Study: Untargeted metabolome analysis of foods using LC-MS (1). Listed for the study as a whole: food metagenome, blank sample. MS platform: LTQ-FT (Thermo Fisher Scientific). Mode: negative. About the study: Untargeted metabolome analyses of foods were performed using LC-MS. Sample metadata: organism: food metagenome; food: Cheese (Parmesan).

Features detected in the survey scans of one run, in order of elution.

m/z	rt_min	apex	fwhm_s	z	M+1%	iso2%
544.263	32.45	1.2e4	13	1	22	-
590.341	32.45	1.2e4	16	1	25	-
929.510	32.49	3.1e4	12	1	47	14
957.553	32.49	1.2e4	11	1	44	12
705.349	32.53	2.0e4	15	1	28	27
265.119	32.57	1.8e4	17	1	16	-
287.125	32.57	1.5e4	21	-	-	-
977.451	32.61	2.6e4	22	2	96	-
963.428	32.61	2.2e4	28	1	42	12
797.333	32.66	1.3e4	13	1	37	-
227.104	32.70	5.4e4	13	-	-	-
1002.563	32.74	2.3e4	12	1	50	16
310.093	32.78	4.0e4	19	1	14	-
259.130	32.82	2.9e4	9	-	-	-
330.203	32.85	4.7e4	38	1	15	-
558.314	32.85	1.4e4	16	1	28	-
348.123	32.93	2.6e4	18	1	15	-
698.336	32.93	1.4e4	32	1	32	-
530.226	32.97	2.3e4	16	1	30	-
259.076	32.97	1.6e4	9	-	-	-
812.294	32.97	1.6e4	16	1	41	-
1041.971	33.01	2.8e4	18	2	101	-
203.082	33.01	1.9e4	9	-	-	-
229.156	33.01	1.7e4	11	1	17	-
487.241	33.04	5.3e4	18	1	19	16
562.252	33.04	2.5e4	15	1	32	-
457.266	33.04	1.7e4	15	1	24	-
487.187	33.08	2.4e4	15	1	20	-
519.213	33.08	1.8e4	21	-	-	-
339.167	33.11	2.1e4	19	1	17	-
618.346	33.11	1.5e4	15	1	38	-
431.193	33.11	1.1e4	17	-	-	-
786.359	33.15	1.8e4	10	1	35	-
690.568	33.15	1.2e4	20	-	-	-
241.119	33.15	1.1e4	19	-	-	-
203.083	33.18	4.7e4	23	1	12	-
611.262	33.18	3.9e4	16	1	41	6
854.304	33.18	3.4e4	23	1	40	12
293.114	33.18	2.7e4	25	1	18	-
690.556	33.18	1.2e4	14	-	-	-
293.151	33.22	5.9e4	10	-	-	-
977.450	33.22	2.6e4	12	2	87	-
429.154	33.22	2.6e4	20	1	20	-
590.250	33.22	1.3e4	17	1	23	-
517.139	33.22	1.2e4	19	-	-	-
690.546	33.22	1.2e4	28	-	-	-
613.824	33.22	1.1e4	8	-	-	-
551.236	33.25	1.9e4	14	1	25	66
507.097	33.25	1.6e4	21	1	25	-
553.288	33.25	1.3e4	23	1	24	-
868.263	33.25	1.3e4	20	1	66	22
364.188	33.28	2.7e4	17	1	19	-
519.159	33.28	1.2e4	19	1	23	-
590.196	33.31	2.5e4	15	1	24	9
1096.598	33.31	2.0e4	28	1	53	18
551.182	33.31	1.3e4	15	1	28	-
317.135	33.35	3.9e4	22	1	11	-
585.256	33.35	1.6e4	13	1	27	-
628.283	33.35	1.5e4	15	1	27	-
624.271	33.35	1.5e4	13	1	28	-
587.309	33.39	1.6e4	13	1	32	-
245.114	33.50	2.5e4	16	-	-	-
472.241	33.50	2.5e4	20	1	21	-
526.263	33.50	1.3e4	16	1	36	-
881.864	33.50	1.2e4	16	2	80	-
475.208	33.50	1.2e4	16	1	23	-
320.161	33.54	4.8e4	21	1	15	-
1041.971	33.54	3.3e4	14	2	112	-
1077.490	33.54	1.5e4	16	2	102	-
363.108	33.58	2.6e4	9	-	-	-
502.219	33.58	1.9e4	14	1	27	-
181.050	33.62	2.6e4	9	-	-	-
330.203	33.65	5.6e4	16	1	15	-
310.093	33.65	4.5e4	18	1	13	-
607.273	33.65	1.2e4	14	1	28	-
1025.559	33.69	3.9e4	12	1	56	13
512.261	33.69	1.4e4	16	1	21	-
371.266	33.73	1.2e4	14	1	29	-
358.209	33.77	4.5e4	32	1	15	-
246.098	33.77	1.2e4	22	-	-	-
540.267	33.81	5.1e4	27	1	24	6
328.151	33.81	1.3e4	18	1	16	-
363.108	33.85	6.0e4	22	1	18	-
873.519	33.85	2.9e4	13	1	50	14
450.224	33.85	2.2e4	16	1	21	-
461.215	33.85	1.3e4	16	1	22	-
854.304	33.89	3.8e4	16	1	32	11
339.167	33.92	2.9e4	17	1	16	-
690.535	33.92	1.4e4	28	-	-	-
778.482	33.96	2.9e4	15	1	41	9
289.140	33.96	2.3e4	25	-	-	-
613.810	33.96	1.2e4	20	-	-	-
613.818	33.96	1.1e4	28	-	-	-
1077.491	33.99	1.4e4	13	2	100	-
732.396	33.99	1.4e4	13	1	38	-
842.445	33.99	1.3e4	13	1	37	-
429.199	33.99	1.1e4	17	-	-	-
995.532	34.03	3.7e4	18	1	54	18
441.133	34.03	3.4e4	31	1	23	10
785.367	34.03	2.6e4	11	1	26	10
390.188	34.03	1.2e4	22	-	-	-
472.241	34.06	5.9e4	16	1	20	-
519.159	34.06	5.3e4	20	1	18	8
473.225	34.06	2.5e4	16	1	28	-
149.027	34.06	1.2e4	25	-	-	-
549.223	34.06	1.2e4	18	1	24	-
672.336	34.10	1.8e4	12	1	27	-
282.098	34.10	1.2e4	20	-	-	-
551.182	34.14	3.2e4	16	1	27	-
661.232	34.14	1.8e4	16	1	27	-
1031.940	34.18	4.4e4	22	2	93	-
512.171	34.18	3.1e4	24	1	23	-
622.218	34.18	2.5e4	16	1	26	-
473.156	34.18	2.2e4	24	1	28	-
149.027	34.22	1.2e4	19	-	-	-
881.864	34.26	1.5e4	10	2	81	-
613.808	34.26	1.3e4	9	-	-	-
293.151	34.26	1.2e4	19	-	-	-
977.521	34.29	4.0e4	12	1	50	17
730.377	34.29	3.1e4	12	1	31	-
548.320	34.29	1.8e4	12	1	32	-
618.281	34.29	1.5e4	15	1	30	-
689.318	34.29	1.2e4	17	1	27	-
799.423	34.32	3.9e4	12	1	46	9
331.086	34.32	1.4e4	49	1	20	-
321.112	34.32	1.4e4	22	1	14	-
592.310	34.32	1.2e4	12	1	42	-
417.235	34.36	3.4e4	15	1	17	-
437.204	34.36	2.0e4	12	1	18	-
717.403	34.39	3.0e4	13	1	37	-
540.256	34.42	1.3e4	15	1	34	-
562.238	34.42	1.3e4	17	1	30	-
854.304	34.50	1.6e4	17	-	-	-
690.547	34.50	1.5e4	15	-	-	-
445.198	34.54	2.4e4	17	1	23	-
263.140	34.54	2.3e4	21	1	17	-
278.070	34.54	1.9e4	21	1	12	-
472.183	34.54	1.7e4	17	1	26	-
613.825	34.54	1.5e4	17	-	-	-
182.054	34.54	1.4e4	17	-	-	-
586.219	34.54	1.2e4	11	-	-	-
293.114	34.57	4.3e4	16	1	15	-
328.151	34.57	3.2e4	19	1	17	-
245.114	34.57	3.0e4	11	-	-	-
690.570	34.57	2.0e4	20	-	-	-
613.841	34.57	1.9e4	16	-	-	-
962.254	34.57	1.7e4	78	-	-	-
776.369	34.57	1.6e4	12	1	35	-
881.872	34.57	1.4e4	25	-	-	-
789.221	34.57	1.4e4	16	-	-	-
748.649	34.57	1.4e4	78	-	-	-
552.455	34.57	1.3e4	31	-	-	-
516.975	34.57	1.3e4	78	-	-	-
381.214	34.57	1.2e4	17	-	-	-
473.225	34.61	5.4e4	19	1	22	-
252.135	34.61	3.5e4	12	1	16	-
599.085	34.61	3.0e4	25	1	27	11
964.837	34.61	1.8e4	75	-	-	-
562.076	34.61	1.5e4	75	-	-	-
967.433	34.61	1.5e4	75	-	-	-
561.199	34.61	1.3e4	78	-	-	-
560.324	34.61	1.3e4	78	-	-	-
677.029	34.61	1.3e4	75	-	-	-
1033.495	34.61	1.3e4	16	1	50	-
261.124	34.64	2.6e4	12	1	17	-
843.105	34.64	2.1e4	75	-	-	-
690.557	34.64	1.8e4	22	-	-	-
562.956	34.64	1.8e4	78	-	-	-
614.745	34.64	1.8e4	78	-	-	-
613.831	34.64	1.7e4	16	-	-	-
750.211	34.64	1.6e4	78	-	-	-
612.650	34.64	1.6e4	78	-	-	-
517.720	34.64	1.6e4	78	-	-	-
583.113	34.64	1.5e4	25	-	-	-
789.204	34.64	1.4e4	38	-	-	-
747.093	34.64	1.3e4	78	-	-	-
959.686	34.64	1.3e4	71	-	-	-
552.445	34.64	1.1e4	25	-	-	-
385.090	34.67	3.8e4	31	1	21	-
443.182	34.67	2.6e4	18	1	31	-
387.066	34.67	1.4e4	31	-	-	-
882.374	34.67	1.3e4	20	-	-	-
245.114	34.70	4.3e4	8	1	14	-
390.188	34.70	4.0e4	18	1	21	-
1031.939	34.70	3.9e4	20	2	105	-
883.413	34.70	1.9e4	34	-	-	-
977.521	34.70	1.6e4	11	1	41	-
417.027	34.70	1.2e4	20	-	-	-
540.267	34.73	4.9e4	14	1	25	-
369.178	34.73	2.5e4	16	1	15	-
839.403	34.77	1.6e4	12	1	42	-
358.209	34.80	3.3e4	17	1	15	-
181.051	34.84	3.2e4	12	-	-	-
282.098	34.84	2.1e4	17	1	12	-
503.215	34.88	2.8e4	22	1	25	-
861.447	34.88	1.7e4	14	1	46	12
571.299	34.88	1.4e4	16	1	26	-
766.425	34.88	1.2e4	14	1	46	-
600.300	34.88	1.1e4	14	1	31	-
688.370	34.92	2.0e4	15	1	30	-
